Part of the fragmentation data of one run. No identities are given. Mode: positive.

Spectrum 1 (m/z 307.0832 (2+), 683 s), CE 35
130.1383:887
242.6173:249
243.2274:35
260.7309:36
269.5710:340
275.6307:569
298.5230:912
299.1931:70
355.0759:1000
380.9763:92
409.0413:137
466.0040:34
484.1320:547
538.1212:138

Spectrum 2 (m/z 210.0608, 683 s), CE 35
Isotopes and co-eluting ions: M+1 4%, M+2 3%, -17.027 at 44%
164.0847:18
175.0603:66
192.8953:1000

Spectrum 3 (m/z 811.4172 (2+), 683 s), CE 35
666.0292:256
679.7337:353
680.4496:452
722.3840:92
723.0341:119
736.6011:1000
737.5279:134
787.7440:74
788.4945:119
1065.4003:88
1164.4580:194
1165.5094:156
1221.5822:92
1222.5408:73

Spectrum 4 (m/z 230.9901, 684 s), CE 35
112.0937:34
113.1487:140
148.0180:46
157.0416:681
158.0979:240
175.2284:296
185.1309:1000
189.1451:36
200.2310:159
202.0931:49
203.1275:37
214.1620:319
216.0546:33
225.0393:44

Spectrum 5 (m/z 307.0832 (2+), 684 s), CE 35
130.1216:923
231.1201:34
242.6310:307
260.8383:52
269.6467:320
275.5514:448
298.5594:979
299.2350:43
355.1507:1000
356.1629:31
380.9091:74
409.1568:132
484.0485:554
538.0727:141

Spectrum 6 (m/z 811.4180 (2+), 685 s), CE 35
666.1114:162
679.7343:270
680.3408:421
680.9535:127
722.5853:173
736.6078:1000
737.4882:174
788.1195:145
1065.3762:76
1066.3555:83
1164.4690:143
1165.4332:160
1221.4973:91
1222.4966:101

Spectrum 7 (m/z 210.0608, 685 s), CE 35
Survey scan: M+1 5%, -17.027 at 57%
164.0685:14
175.0754:68
192.9518:1000

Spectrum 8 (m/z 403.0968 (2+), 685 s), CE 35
137.1495:141
163.2941:311
211.2586:417
240.3812:351
241.5199:130
269.4210:194
270.3055:392
288.2398:464
328.6332:140
346.3268:580
385.2021:1000
386.0011:112
387.9495:302
691.1559:171

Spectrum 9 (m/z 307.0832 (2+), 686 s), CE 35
130.0716:936
179.1016:28
242.6714:292
260.5662:30
269.6324:415
275.6871:482
298.6023:909
355.0630:1000
356.1372:26
381.1239:63
409.0730:136
466.1227:25
484.0359:545
538.0980:137

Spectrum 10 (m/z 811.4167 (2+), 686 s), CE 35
666.0837:312
679.7411:520
680.4683:539
722.5566:288
736.2444:754
736.9761:1000
787.7390:99
788.4906:162
793.1033:114
1065.3157:118
1164.4292:272
1165.4247:222
1221.4524:163
1222.5432:117

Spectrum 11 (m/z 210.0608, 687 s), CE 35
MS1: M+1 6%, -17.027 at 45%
164.1721:13
175.0262:68
192.9647:1000

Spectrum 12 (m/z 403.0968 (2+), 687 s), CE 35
136.9516:312
169.3966:299
240.6668:1000
271.1873:430
298.7095:482
313.4367:404
314.9835:299
329.3965:508
345.1497:325
359.1037:430
367.0425:559
384.2149:377
385.3872:742
386.6897:948

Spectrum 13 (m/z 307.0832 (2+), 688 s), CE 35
130.1986:895
242.5616:272
243.1995:81
269.6293:310
275.5906:485
298.5519:899
299.2214:44
355.1017:1000
356.1876:35
380.9978:76
409.1642:129
466.2166:44
484.0593:562
538.0438:128

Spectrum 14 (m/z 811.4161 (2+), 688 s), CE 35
666.1121:320
680.0770:845
680.9606:173
722.5977:258
736.2441:686
736.9599:1000
788.0286:193
793.5374:115
1065.5094:91
1066.4647:95
1164.4958:269
1165.4810:224
1221.5311:135
1222.4924:97

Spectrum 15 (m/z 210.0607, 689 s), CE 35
164.1902:14
174.9478:56
192.9481:1000

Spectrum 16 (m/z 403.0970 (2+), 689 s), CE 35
149.8971:228
212.3415:223
240.0181:345
253.0438:555
288.1268:353
297.1157:235
314.0615:172
328.2972:213
344.8897:212
359.0661:282
361.0263:298
367.1462:488
384.7802:708
385.4203:1000

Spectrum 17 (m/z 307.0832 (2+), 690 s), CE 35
130.0426:861
242.5659:277
243.1975:68
260.6822:43
269.6269:368
275.5712:497
276.3271:29
298.5643:927
355.0689:1000
381.0800:66
409.0988:119
466.1486:29
484.0479:538
538.1715:141

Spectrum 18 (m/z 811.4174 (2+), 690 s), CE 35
666.0380:228
680.0189:603
680.9195:157
722.6835:200
736.5851:1000
737.4455:159
788.0635:149
793.2023:74
1065.4113:81
1066.3975:56
1164.4143:192
1165.4927:121
1221.4741:95
1222.5383:92

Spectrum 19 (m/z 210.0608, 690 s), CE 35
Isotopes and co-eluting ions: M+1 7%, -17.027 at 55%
164.2104:14
175.0555:68
192.8893:1000

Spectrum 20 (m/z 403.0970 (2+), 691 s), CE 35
214.3275:89
271.0684:214
283.5797:100
359.1104:598
385.1496:1000

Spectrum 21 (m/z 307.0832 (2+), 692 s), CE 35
130.1360:909
242.6806:292
260.5447:38
269.6766:368
275.5733:501
276.1881:33
289.2955:29
298.5559:857
355.0785:1000
356.1422:44
380.8457:46
409.1608:154
484.1554:528
538.1357:146

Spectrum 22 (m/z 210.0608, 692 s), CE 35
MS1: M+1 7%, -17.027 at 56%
164.1169:15
175.0718:65
192.9189:1000

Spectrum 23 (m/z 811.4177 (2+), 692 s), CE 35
666.0771:241
679.7614:383
680.4406:370
722.5844:190
727.6635:59
736.5380:1000
737.4683:154
788.0339:176
793.0716:80
1065.3506:87
1164.4203:196
1165.4535:151
1221.5157:102
1222.4846:78

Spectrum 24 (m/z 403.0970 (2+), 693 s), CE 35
214.3187:193
240.2425:102
241.4239:164
252.4175:172
281.9391:313
309.2723:415
313.1290:212
359.0263:1000
367.0254:192
371.0795:112
374.5147:192
385.1426:724
385.9541:253

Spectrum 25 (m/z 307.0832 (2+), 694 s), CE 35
130.0765:896
231.1454:35
242.5817:271
243.2247:38
269.6550:409
275.5701:543
298.5550:849
299.2180:50
355.1025:1000
356.1773:26
380.9918:58
409.0916:131
484.1203:520
538.0569:159

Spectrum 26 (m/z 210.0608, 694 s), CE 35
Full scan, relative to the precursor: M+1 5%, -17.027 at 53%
164.1324:15
175.0717:63
192.8846:1000

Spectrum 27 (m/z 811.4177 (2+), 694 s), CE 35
665.7806:186
666.5594:212
680.0330:1000
680.9482:226
722.6430:270
736.2363:617
736.9702:963
788.0318:225
793.0917:124
1065.3539:128
1164.4744:286
1165.5006:230
1221.5129:137
1222.5635:118

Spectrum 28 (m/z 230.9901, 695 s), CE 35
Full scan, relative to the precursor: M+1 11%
130.1045:18
139.0196:39
142.0247:18
147.1133:18
157.1273:946
158.1201:286
175.1385:182
185.0797:1000
200.1791:424
202.1313:24
212.1371:95
213.0926:167
214.1059:645
215.8801:27

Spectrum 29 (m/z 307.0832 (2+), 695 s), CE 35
130.0591:993
231.1265:32
242.6886:353
260.5025:31
269.6743:376
275.5917:462
298.5977:1000
355.0751:934
356.1129:33
381.0341:73
409.1825:112
466.1407:31
484.0705:575
538.1060:152

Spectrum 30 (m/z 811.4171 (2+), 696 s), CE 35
666.0764:232
680.0566:694
680.8666:90
722.5815:183
727.7700:84
736.5393:1000
737.3937:188
788.0459:165
793.5361:64
1065.4379:106
1164.4779:220
1165.4823:132
1221.4857:119
1222.4546:67

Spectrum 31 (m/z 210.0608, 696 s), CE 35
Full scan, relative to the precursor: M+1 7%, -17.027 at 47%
164.1401:13
175.0389:63
192.9393:1000

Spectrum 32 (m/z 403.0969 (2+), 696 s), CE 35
134.1359:84
163.1180:169
252.3205:143
281.0353:228
327.9886:230
350.4701:109
359.2597:127
385.1143:1000
386.2526:421
537.2161:228

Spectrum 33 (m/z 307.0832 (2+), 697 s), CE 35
130.1589:966
179.1317:34
231.0602:26
242.6995:385
260.8174:34
269.6202:366
275.5984:485
298.5666:1000
355.0165:991
356.0475:31
381.0518:76
409.1535:102
484.0938:550
538.0775:112

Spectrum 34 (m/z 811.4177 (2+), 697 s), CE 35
666.0882:213
679.7847:392
680.4520:371
722.6362:151
727.7194:70
736.5892:1000
737.4434:146
788.1567:169
793.0875:65
1065.4293:73
1164.4701:181
1165.4705:146
1221.4961:92
1222.4705:81

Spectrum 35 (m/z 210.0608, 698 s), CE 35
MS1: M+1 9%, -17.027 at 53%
164.1373:19
174.9680:62
192.9440:1000

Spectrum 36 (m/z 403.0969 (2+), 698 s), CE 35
174.9178:259
199.0619:340
213.9810:363
224.9712:477
226.3051:636
231.3921:454
240.1188:614
256.3364:460
269.5225:409
270.1851:660
296.9313:751
355.5164:1000
384.7930:316

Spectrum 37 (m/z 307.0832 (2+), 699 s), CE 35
130.1037:896
179.1358:30
231.1358:35
242.6949:370
269.6431:317
275.5450:459
298.5248:844
299.2458:40
355.0807:1000
381.0394:63
409.0695:131
483.9897:554
485.1075:43
538.0219:152

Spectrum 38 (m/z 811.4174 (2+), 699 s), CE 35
665.8899:156
666.5764:189
679.6671:341
680.4127:603
722.6400:187
736.2569:501
736.9985:1000
788.1104:168
793.6485:125
1065.3525:105
1164.4675:237
1165.5093:201
1221.3861:118
1222.4675:110

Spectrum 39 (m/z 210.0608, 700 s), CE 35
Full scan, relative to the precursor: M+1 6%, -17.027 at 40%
164.1935:25
175.0069:59
192.9037:1000

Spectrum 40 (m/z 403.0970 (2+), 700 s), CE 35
196.1266:309
226.9799:454
241.2866:334
269.1539:642
271.2805:478
276.1277:800
282.0115:238
297.0489:357
307.0971:430
359.0610:716
368.4714:286
371.4314:502
385.0029:1000
386.1906:742

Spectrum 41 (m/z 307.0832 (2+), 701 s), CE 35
130.1237:840
179.1160:23
242.5952:294
243.2385:45
260.6022:27
269.5805:312
275.5987:503
298.6153:803
355.0514:1000
356.0622:33
381.1055:65
409.1234:144
484.0632:506
538.1083:127

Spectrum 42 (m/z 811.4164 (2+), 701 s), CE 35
666.0540:245
680.0363:717
680.9819:116
722.2801:78
723.0043:119
736.5148:1000
737.4155:142
788.0742:153
793.5817:98
1065.4060:89
1164.4768:201
1165.5095:127
1221.5026:100
1222.5288:83

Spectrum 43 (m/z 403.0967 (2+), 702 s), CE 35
153.2486:261
158.2742:272
174.2032:272
199.2528:233
229.2028:973
240.1126:258
242.1349:373
328.0315:273
329.0001:230
346.1068:192
367.1053:257
385.2193:511
387.0620:752
393.3285:1000

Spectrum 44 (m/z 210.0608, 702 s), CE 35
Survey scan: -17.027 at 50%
164.1775:41
175.0137:58
192.8993:1000

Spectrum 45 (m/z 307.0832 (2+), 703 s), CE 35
130.0699:947
231.1589:34
242.6816:353
269.5914:296
275.6684:505
298.5810:1000
299.1925:28
355.0869:976
356.2224:27
380.9679:82
409.1133:128
466.1418:39
484.0350:571
538.0300:138

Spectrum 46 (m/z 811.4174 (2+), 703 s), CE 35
666.0724:208
680.1017:629
680.9141:110
722.8001:258
736.6202:1000
737.4556:195
788.2253:123
793.7155:74
1065.3965:62
1066.3909:67
1164.5118:156
1165.5391:193
1221.4661:77
1222.4816:108

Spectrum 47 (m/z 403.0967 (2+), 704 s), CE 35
128.1197:394
163.9278:313
179.1574:393
198.2299:198
199.1859:187
270.4186:228
282.2939:259
322.1914:176
342.9776:363
368.0591:147
383.3248:543
385.1449:1000
389.4937:156
394.6457:167

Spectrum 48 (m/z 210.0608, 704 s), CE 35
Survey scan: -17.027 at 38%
164.1650:67
174.9949:64
192.9012:1000

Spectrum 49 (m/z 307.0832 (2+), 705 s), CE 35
130.1069:916
231.0629:32
242.5938:269
243.2762:69
260.6822:44
269.6146:320
275.5717:501
298.5818:880
355.0748:1000
355.9950:40
381.0560:56
409.1647:142
484.0681:508
538.0740:162

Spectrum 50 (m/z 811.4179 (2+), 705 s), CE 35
666.0299:232
679.7744:361
680.4957:432
722.3243:88
723.0201:152
736.5826:1000
737.4412:174
788.0538:174
1065.3971:74
1066.4263:82
1164.4835:205
1165.4827:167
1221.5217:96
1222.5194:88

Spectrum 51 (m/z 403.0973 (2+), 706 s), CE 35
134.8902:349
199.0332:372
214.0140:261
240.3713:136
250.8894:188
273.0629:252
297.0209:410
310.9071:135
325.2521:359
343.3286:173
357.2690:533
385.0652:1000
387.4277:161
388.5199:548

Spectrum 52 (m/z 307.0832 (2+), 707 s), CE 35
130.1381:906
179.1557:28
242.6626:298
260.6194:40
269.6117:294
275.6224:569
298.5286:725
299.2289:60
355.1013:1000
356.1356:53
381.0708:55
409.0844:120
484.1126:521
538.1939:122

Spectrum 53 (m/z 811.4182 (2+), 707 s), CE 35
665.8182:134
666.5345:170
679.7495:401
680.4947:437
722.6259:176
727.6803:73
736.5601:1000
737.4518:139
788.5147:113
1065.3624:89
1164.4683:229
1165.5375:138
1221.5543:107
1222.5472:82

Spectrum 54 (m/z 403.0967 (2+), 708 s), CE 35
117.1086:427
139.0305:310
175.2931:578
198.2513:479
199.2180:1000
214.2068:393
268.9615:309
269.9854:500
310.8398:381
335.1946:436
341.1190:535
343.2808:295
356.2778:383
384.8432:453

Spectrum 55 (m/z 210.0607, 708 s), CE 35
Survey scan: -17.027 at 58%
164.0722:156
175.0308:68
192.9468:1000

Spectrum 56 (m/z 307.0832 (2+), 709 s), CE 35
130.1046:971
242.6978:306
260.8076:47
269.5858:332
275.5865:513
290.0428:29
298.6081:934
355.0254:1000
356.1515:43
380.9463:66
409.1172:125
466.0838:47
484.1027:530
538.1304:145

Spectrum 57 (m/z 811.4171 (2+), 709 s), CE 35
666.0869:246
680.0994:675
680.8904:117
722.3900:86
723.0971:113
736.5731:1000
737.4651:171
788.0688:163
793.5066:67
1065.4349:91
1164.5232:196
1165.5106:164
1221.5131:98
1222.5187:79

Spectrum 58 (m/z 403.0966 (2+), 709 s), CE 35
133.1789:89
198.5348:480
199.3071:169
203.2630:152
214.2029:75
226.3453:125
240.2741:110
241.3102:158
251.3894:90
343.3223:130
367.0763:301
370.0054:468
375.1117:117
384.9105:1000

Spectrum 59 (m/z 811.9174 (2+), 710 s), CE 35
666.1864:159
667.0451:74
680.2014:500
680.9754:264
723.0540:156
736.9554:1000
737.9166:80
788.5270:152
793.5936:60
1066.4773:70
1164.6484:68
1165.5649:171
1166.4799:68
1222.5167:94

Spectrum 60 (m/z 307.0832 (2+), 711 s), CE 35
130.1515:955
179.0700:27
242.6170:298
243.2503:63
269.5695:403
275.6163:553
298.5519:1000
299.2034:41
355.0767:926
356.1508:28
381.0780:55
409.0352:118
484.0331:563
538.0651:120

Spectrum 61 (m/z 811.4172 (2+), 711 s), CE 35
666.1816:307
680.1296:652
680.9320:192
722.7167:179
736.6963:1000
737.4559:258
788.2399:154
793.4993:124
1065.3759:105
1066.4001:95
1164.5363:170
1165.5424:184
1221.4858:76
1222.5151:125

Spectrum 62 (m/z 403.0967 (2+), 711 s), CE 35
155.1704:152
181.1331:169
190.1196:182
198.0119:1000
199.0534:337
241.2539:126
244.2821:63
283.4662:494
330.9260:133
352.8257:185
369.4152:57
373.7797:119
384.5894:376

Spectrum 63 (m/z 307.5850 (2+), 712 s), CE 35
130.0883:1000
242.5523:218
243.3577:86
244.1201:112
269.6780:428
275.7194:524
279.9553:134
298.6592:877
355.0509:880
356.0914:114
409.1415:139
484.1280:538
485.1261:100
538.0783:155

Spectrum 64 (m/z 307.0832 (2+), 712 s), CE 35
130.1827:895
179.1604:30
242.5872:218
243.2084:67
269.6421:337
275.6537:495
298.6398:925
355.1255:1000
381.0507:75
409.0905:144
466.1669:32
484.0470:561
485.1253:28
538.0663:145

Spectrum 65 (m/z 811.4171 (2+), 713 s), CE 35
666.0402:203
680.0458:707
680.9536:156
722.6517:185
736.6025:1000
737.4558:202
788.0642:167
793.1292:88
1065.3837:98
1066.4424:71
1164.5240:219
1165.5381:166
1221.5083:109
1222.4670:88

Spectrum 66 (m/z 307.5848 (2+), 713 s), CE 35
130.0949:986
242.5995:214
244.1761:141
269.7412:442
275.6984:575
280.0616:115
298.6922:993
355.0950:1000
356.1253:126
381.0027:87
409.1219:134
484.0602:522
485.1751:90
538.0767:109

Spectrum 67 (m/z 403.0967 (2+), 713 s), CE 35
175.3401:270
180.8986:227
198.3306:1000
199.1700:369
240.7540:459
251.1663:305
364.5610:241
365.4064:201
373.1528:474
385.1292:520
386.0822:272
393.9330:548
435.4876:179
639.0737:194

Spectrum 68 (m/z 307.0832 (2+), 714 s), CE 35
130.0933:962
242.5320:262
243.2021:48
269.6824:368
275.5944:446
298.5469:865
299.2052:44
355.1056:1000
356.1414:34
380.9750:68
409.1900:130
466.1964:32
484.0857:567
538.0738:133

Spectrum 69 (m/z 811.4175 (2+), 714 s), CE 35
666.0554:218
680.0208:682
681.0108:116
722.6094:153
736.5693:1000
737.5581:148
787.9948:173
793.5104:83
1065.3878:94
1066.4558:61
1164.4915:209
1165.5193:158
1221.4895:92
1222.4934:86

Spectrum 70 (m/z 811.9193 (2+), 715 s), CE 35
666.5806:234
680.1913:561
680.9556:299
723.0327:165
736.3198:141
737.0226:1000
737.9491:91
788.2864:118
793.5665:99
1066.4451:93
1164.4756:88
1165.4789:223
1166.5219:95
1222.5408:105

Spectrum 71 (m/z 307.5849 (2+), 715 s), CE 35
130.0812:891
242.6946:314
244.1347:110
269.7408:340
275.7118:468
280.0458:81
298.6221:1000
355.0345:854
356.0791:112
381.0448:59
409.0220:101
484.0553:510
484.9947:52
538.1929:137

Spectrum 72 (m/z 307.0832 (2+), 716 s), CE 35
130.0985:979
242.5193:234
243.1893:51
261.0208:54
269.6466:391
275.5479:403
298.5410:929
299.2147:55
355.1034:1000
380.9547:65
409.1723:135
466.1759:33
484.0146:579
538.0977:140

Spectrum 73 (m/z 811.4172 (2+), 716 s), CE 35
666.0601:232
679.7588:310
680.4931:535
722.5892:205
727.6790:78
736.5455:1000
737.3911:250
788.5115:124
1065.3967:89
1066.4529:80
1164.3948:191
1165.4473:197
1221.4683:99
1222.4524:77

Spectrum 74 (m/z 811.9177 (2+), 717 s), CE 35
666.2253:306
666.9581:136
680.2139:796
680.9491:374
722.7606:200
736.6957:1000
737.4599:675
788.2404:149
788.9820:136
793.6119:140
1164.5344:156
1165.4993:266
1166.4810:137
1222.6057:144

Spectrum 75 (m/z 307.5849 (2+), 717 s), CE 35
130.0871:920
242.5774:178
243.2397:100
269.7285:386
275.5825:434
276.2231:150
280.0384:101
298.6056:1000
355.0927:882
356.1017:114
409.1808:104
484.0670:575
485.1787:79
538.0651:112

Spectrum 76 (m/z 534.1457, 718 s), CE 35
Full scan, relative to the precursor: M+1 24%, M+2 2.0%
150.1012:70
178.1366:25
192.1056:20
196.0817:1000
208.0626:26
220.2026:29
238.1094:137
292.0983:40
304.1733:53
322.1454:26
358.1636:523
372.2145:23
414.0630:124
516.1591:36

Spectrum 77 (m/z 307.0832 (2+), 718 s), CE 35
130.0677:842
179.0831:25
242.6760:298
269.6014:318
275.5995:445
298.5024:795
299.1950:60
355.0718:1000
356.1911:23
380.9682:70
409.1102:137
466.0781:31
484.0240:510
538.0704:114

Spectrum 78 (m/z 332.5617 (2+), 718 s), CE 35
123.1577:1000
136.1405:51
232.1501:64
428.0772:33
524.0516:538
541.8973:884

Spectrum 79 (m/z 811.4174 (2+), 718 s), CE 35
666.0816:201
679.7526:300
680.4440:441
722.6069:155
736.5630:1000
737.4409:145
787.7875:78
788.5225:114
793.1514:77
1065.3579:92
1164.4421:198
1165.4604:141
1221.4785:90
1222.5120:88

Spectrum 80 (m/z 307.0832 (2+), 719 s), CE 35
130.1000:909
179.0978:23
231.1149:31
242.7162:333
260.6788:39
269.6639:325
275.6193:513
298.6309:954
355.0587:1000
356.1079:29
380.9115:73
409.1801:161
484.0962:576
538.1396:157

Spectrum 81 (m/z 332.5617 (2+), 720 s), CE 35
106.0990:14
123.1965:1000
136.1102:50
169.9603:15
213.1802:13
232.1235:69
288.0529:11
314.1354:78
318.0951:41
428.0889:40
524.0319:591
541.9199:995

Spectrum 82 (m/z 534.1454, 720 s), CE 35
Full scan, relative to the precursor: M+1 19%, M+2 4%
150.1673:65
192.1132:30
196.1062:1000
220.0707:48
238.1395:185
274.2095:32
286.1531:35
292.0887:77
303.9929:75
322.2416:41
358.1898:745
372.0173:29
414.0735:141
515.9182:53

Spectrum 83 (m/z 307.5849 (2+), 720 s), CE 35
130.0896:958
131.0371:57
242.7421:353
269.7010:379
275.6262:527
298.4929:870
299.1744:195
355.0642:1000
356.1784:117
381.0152:59
409.1735:120
484.1251:590
485.1068:90
538.1223:160

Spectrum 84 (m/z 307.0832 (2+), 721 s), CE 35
130.1575:898
242.6300:289
260.5193:33
269.5873:377
275.6543:453
298.5468:833
299.2142:57
355.0380:1000
356.1288:42
381.0864:62
409.0266:108
466.0035:40
484.0667:509
538.1542:135

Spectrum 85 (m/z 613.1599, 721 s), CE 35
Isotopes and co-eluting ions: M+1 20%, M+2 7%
211.0221:17
231.1195:27
235.0325:10
355.0910:1000
409.1715:66
466.1315:83
484.0458:644
538.0102:39
595.0408:207

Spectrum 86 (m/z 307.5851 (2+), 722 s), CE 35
130.0818:1000
131.1915:49
242.7572:318
269.5744:305
270.1809:90
275.7097:563
298.7128:860
355.0619:915
355.9992:119
381.0205:63
409.0472:98
484.0324:562
485.0462:83
538.0604:139

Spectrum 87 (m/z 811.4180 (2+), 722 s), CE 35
666.0706:252
679.7133:347
680.4373:472
722.6120:225
727.6244:74
736.5889:1000
737.4453:174
788.0549:151
1065.3217:82
1066.4287:75
1164.5112:193
1165.4673:156
1221.4847:92
1222.4993:95

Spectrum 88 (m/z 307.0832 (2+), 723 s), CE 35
130.0853:967
231.0702:21
242.6425:293
269.5819:313
275.6579:446
289.3432:23
298.6111:941
355.0602:1000
356.1077:31
381.0534:61
409.1088:119
466.1991:32
484.0268:566
538.1116:158

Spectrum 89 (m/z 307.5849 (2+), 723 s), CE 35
130.0853:978
131.2413:43
242.7296:339
269.6566:322
275.5554:410
276.2844:107
298.6249:979
355.0669:1000
356.0683:138
380.9752:61
409.0917:160
484.0333:522
485.0967:91
538.0982:146

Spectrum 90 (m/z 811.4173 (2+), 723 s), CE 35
666.1276:441
679.7906:620
680.5473:820
722.6438:321
736.3259:979
737.1078:1000
787.7957:156
788.5268:187
793.5255:136
1065.4302:139
1164.4606:359
1165.4932:251
1221.5386:220
1222.4766:133

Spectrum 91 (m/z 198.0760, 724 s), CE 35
152.0968:430
181.0134:1000

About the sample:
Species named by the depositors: Spinacia oleracea
MS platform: LTQ-FT (Thermo Fisher Scientific)
Sample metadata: organism: Spinacia oleracea; tissue: leaf; cultivar: Wasesaradaakari; treatment: no film
